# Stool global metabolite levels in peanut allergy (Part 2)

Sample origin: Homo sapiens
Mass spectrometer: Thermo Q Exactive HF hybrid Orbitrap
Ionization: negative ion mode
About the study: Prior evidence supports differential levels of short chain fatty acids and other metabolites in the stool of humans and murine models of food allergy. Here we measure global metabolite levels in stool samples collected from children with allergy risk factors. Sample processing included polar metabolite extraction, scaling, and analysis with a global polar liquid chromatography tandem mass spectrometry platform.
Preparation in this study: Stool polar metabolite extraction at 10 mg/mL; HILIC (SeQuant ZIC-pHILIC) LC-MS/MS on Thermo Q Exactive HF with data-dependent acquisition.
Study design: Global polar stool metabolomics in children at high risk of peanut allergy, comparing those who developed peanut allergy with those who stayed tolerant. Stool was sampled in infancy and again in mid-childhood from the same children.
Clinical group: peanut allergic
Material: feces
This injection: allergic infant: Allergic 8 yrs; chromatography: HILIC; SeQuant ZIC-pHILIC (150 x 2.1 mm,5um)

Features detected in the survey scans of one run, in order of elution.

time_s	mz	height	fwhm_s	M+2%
177	429.2306	1.3e5	13	-
177	265.1810	1.3e5	18	-
177	279.3194	1.2e5	19	-
177	87.0440	1.2e5	33	-
177	276.1567	1.2e5	16	-
177	246.1277	1.1e5	18	-
177	419.2804	1.1e5	15	-
177	268.1410	1.0e5	17	-
177	298.2748	1.0e5	12	-
177	248.0904	1.0e5	14	-
177	284.1536	9.9e4	10	-
177	254.1253	9.7e4	18	-
177	303.2329	9.1e4	23	-
177	234.1276	8.7e4	13	-
177	243.1677	7.6e4	16	-
177	197.1542	7.6e4	13	-
177	229.1518	7.3e4	22	-
177	289.2099	6.8e4	18	-
177	302.1012	6.7e4	13	-
177	537.2893	6.6e4	11	-
177	296.1190	6.6e4	16	-
177	235.1700	6.6e4	79	-
177	519.3323	6.2e4	28	-
177	276.1386	6.1e4	35	-
177	547.3286	6.1e4	13	-
177	339.2540	6.1e4	25	-
177	433.2256	5.6e4	20	-
177	527.2684	5.6e4	13	-
177	475.3432	5.4e4	19	-
177	309.1706	5.2e4	10	-
177	403.2497	5.0e4	12	-
177	363.2175	4.7e4	11	-
177	533.3854	4.6e4	13	-
177	237.1857	4.5e4	12	-
177	151.0396	4.3e4	34	-
177	325.1395	4.0e4	15	-
179	479.3379	2.1e5	19	-
179	214.1119	2.1e5	14	-
179	239.1199	2.0e5	15	-
179	347.2224	2.0e5	13	-
179	387.2748	1.9e5	19	-
179	276.2021	1.8e5	17	-
179	238.0774	1.7e5	14	-
179	217.1521	1.5e5	21	-
179	237.1495	1.5e5	37	-
179	283.1913	1.4e5	20	-
179	265.1081	1.3e5	14	-
179	515.3050	1.2e5	15	-
179	391.2128	1.1e5	13	-
179	481.3533	1.1e5	14	-
179	227.1649	9.9e4	18	-
179	333.2070	9.1e4	14	-
179	461.3272	9.0e4	21	-
179	282.1839	7.9e4	40	-
179	525.3798	6.7e4	26	-
179	345.2432	6.6e4	13	-
179	241.0827	6.6e4	23	-
179	453.3220	6.6e4	21	-
179	291.1271	6.1e4	10	-
179	320.2282	6.0e4	14	-
179	341.2700	5.9e4	10	-
179	357.1741	5.5e4	23	-
179	435.3115	5.3e4	14	-
179	455.3536	5.0e4	12	-
179	507.3322	4.9e4	13	-
179	419.2917	4.3e4	12	-
179	329.1757	3.8e4	13	-
180	251.1651	1.4e5	23	-
180	222.1094	1.0e5	37	-
180	505.3535	9.9e4	21	-
180	475.3063	8.6e4	26	-
180	455.3161	7.8e4	17	-
180	323.1241	7.8e4	16	-
180	273.1787	7.7e4	20	-
180	254.0906	7.4e4	19	-
180	287.2226	7.2e4	16	-
180	311.1867	6.3e4	8	-
180	421.3070	6.0e4	8	-
180	250.1574	5.9e4	23	-
180	272.1707	5.7e4	12	-
180	531.2994	5.6e4	18	-
180	297.2072	5.1e4	16	-
180	503.3376	5.0e4	22	-
180	567.2994	5.0e4	15	-
180	391.1794	4.5e4	24	-
180	359.2806	4.5e4	30	-
180	317.1756	4.0e4	12	-
182	225.1040	1.5e5	16	-
182	232.1119	1.2e5	14	-
182	188.0961	1.1e5	14	-
182	385.2592	1.0e5	18	-
182	319.1916	9.8e4	19	-
182	243.1965	7.9e4	16	-
182	249.1782	6.9e4	25	-
182	263.1943	6.6e4	14	-
182	237.1314	6.3e4	10	-
182	187.1336	5.9e4	15	-
182	286.0909	5.7e4	14	-
183	401.2004	1.4e5	21	-
183	477.3220	1.2e5	23	-
